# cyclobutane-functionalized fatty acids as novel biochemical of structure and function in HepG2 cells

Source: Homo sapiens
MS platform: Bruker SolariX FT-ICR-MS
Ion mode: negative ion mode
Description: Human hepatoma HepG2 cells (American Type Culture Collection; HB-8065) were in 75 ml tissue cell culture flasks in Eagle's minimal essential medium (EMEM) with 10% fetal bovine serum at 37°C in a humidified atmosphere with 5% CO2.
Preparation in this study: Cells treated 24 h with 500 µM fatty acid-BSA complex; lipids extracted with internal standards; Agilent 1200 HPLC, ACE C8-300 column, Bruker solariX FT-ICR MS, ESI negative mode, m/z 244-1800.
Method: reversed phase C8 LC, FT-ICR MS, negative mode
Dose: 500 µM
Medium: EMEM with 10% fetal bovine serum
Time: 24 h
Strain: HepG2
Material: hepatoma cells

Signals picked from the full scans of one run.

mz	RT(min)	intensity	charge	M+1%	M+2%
1269.987	28.73	2.0e5	1	73	-
758.552	28.73	1.9e5	-	-	-
875.710	28.74	2.0e5	-	-	-
1324.029	28.79	2.5e5	-	-	-
1322.015	28.80	2.2e5	1	94	-
748.551	28.80	1.9e5	-	-	-
963.793	28.82	2.2e5	1	72	-
989.807	28.82	1.7e5	-	-	-
971.762	28.82	1.7e5	-	-	-
1298.017	28.85	4.7e5	1	87	-
1029.836	28.85	1.7e5	-	-	-
1296.001	28.88	3.6e5	1	86	-
920.521	28.92	4.1e5	1	54	-
1300.030	28.94	3.1e5	-	-	-
1325.033	28.97	2.4e5	-	-	-
1003.820	28.98	2.2e5	-	-	-
929.753	29.01	3.4e5	1	72	-
903.739	29.03	6.1e5	1	66	19
878.728	29.03	2.2e5	-	-	-
877.725	29.07	3.8e5	-	-	-
1301.036	29.19	2.2e5	-	-	-
957.781	29.27	1.7e5	-	-	-
948.550	29.28	3.2e5	1	57	-
932.773	29.30	1.8e5	-	-	-
931.768	29.31	1.8e5	-	-	-
1199.952	29.40	2.1e5	1	79	-
1225.966	29.42	2.9e5	1	91	-
1201.966	29.43	2.2e5	-	-	-
1283.026	29.52	1.7e5	-	-	-
1202.970	29.54	2.1e5	-	-	-
1253.996	29.55	5.4e5	1	86	-
1280.009	29.57	2.3e5	1	75	-
977.583	29.58	2.1e5	-	-	-
1227.982	29.60	5.4e5	1	91	-
976.580	29.64	3.4e5	-	-	-
1231.000	29.73	4.0e5	-	-	-
1282.023	29.73	2.2e5	-	-	-
1211.952	29.73	2.2e5	-	-	-
1256.009	29.75	6.1e5	1	81	40
1232.004	29.79	2.0e5	-	-	-
1004.610	29.89	2.5e5	1	70	-
806.570	30.55	2.0e5	-	-	-
772.567	31.06	1.8e5	-	-	-
750.511	31.27	3.9e5	-	-	-
747.548	32.17	3.6e5	-	-	-
748.551	32.39	2.0e5	-	-	-
776.525	32.41	1.1e6	-	-	-
777.528	32.48	5.7e5	-	-	-
778.531	34.03	1.8e5	-	-	-
751.514	35.55	2.4e5	-	-	-
827.082	36.56	1.7e5	-	-	-
778.531	37.60	2.3e5	-	-	-
1395.866	38.59	1.9e5	-	-	-
747.548	40.31	2.3e5	-	-	-
1449.911	40.37	2.0e5	-	-	-
1425.901	40.76	1.8e5	-	-	-
1449.910	40.91	1.9e5	-	-	-
1450.914	40.97	1.9e5	-	-	-
1424.898	41.09	2.9e5	-	-	-
1425.902	41.22	1.8e5	-	-	-
1423.896	41.33	3.1e5	-	-	-
1398.886	41.67	3.3e5	-	-	-
1397.882	41.73	3.8e5	-	-	-
1399.890	41.84	2.0e5	-	-	-
827.082	42.07	1.7e5	-	-	-
1372.874	42.34	2.2e5	-	-	-
1371.872	42.60	2.6e5	-	-	-
751.514	43.48	1.7e5	-	-	-
1452.929	44.45	2.5e5	-	-	-
1451.925	44.53	2.9e5	-	-	-
1427.916	45.07	2.6e5	-	-	-
1453.932	45.11	1.7e5	-	-	-
1426.914	45.14	4.0e5	-	-	-
792.520	45.31	1.8e5	-	-	-
827.082	45.41	1.8e5	-	-	-
1425.911	45.51	4.9e5	-	-	-
1400.902	45.62	3.2e5	-	-	-
1401.906	45.84	2.0e5	-	-	-
1399.898	46.23	4.1e5	-	-	-
1401.905	46.72	1.7e5	-	-	-
827.082	48.52	1.9e5	-	-	-
1426.912	48.72	1.7e5	-	-	-
671.067	48.90	2.0e5	-	-	-
1453.941	49.95	1.9e5	-	-	-
1454.944	50.14	1.7e5	-	-	-
1453.941	50.92	2.6e5	-	-	-
1427.926	51.06	3.9e5	-	-	-
1454.945	51.07	2.3e5	-	-	-
1428.930	51.10	4.4e5	1	53	-
896.537	51.12	2.1e5	-	-	-
1401.914	51.18	1.7e5	-	-	-
844.509	51.21	3.9e5	-	-	-
806.571	51.21	2.1e5	-	-	-
804.546	51.22	2.3e5	-	-	-
830.560	51.27	3.0e5	1	33	-
845.512	51.27	2.2e5	-	-	-
776.525	51.28	2.0e6	-	-	-
778.531	51.28	2.6e5	-	-	-
802.539	51.30	1.6e6	-	-	-
750.511	51.30	6.8e5	1	48	-
855.571	51.30	3.7e5	1	37	-
870.523	51.30	2.7e5	-	-	-
828.554	51.34	1.9e6	-	-	-
980.475	51.34	1.9e5	-	-	-
854.568	51.39	6.8e5	-	-	-
747.548	51.39	3.3e5	1	52	-
803.543	51.40	7.1e5	-	-	-
777.529	51.42	9.5e5	-	-	-
860.503	51.45	1.9e5	-	-	-
857.651	51.45	1.7e5	-	-	-
749.564	51.49	3.1e5	-	-	-
829.557	51.52	8.4e5	-	-	-
792.519	51.58	1.9e6	1	54	-
794.526	51.64	3.3e5	-	-	-
827.082	51.64	2.1e5	-	-	-
790.504	51.65	2.0e5	1	76	-
818.534	51.67	2.4e5	-	-	-
916.601	51.77	1.9e5	-	-	-
671.067	52.91	2.1e5	-	-	-
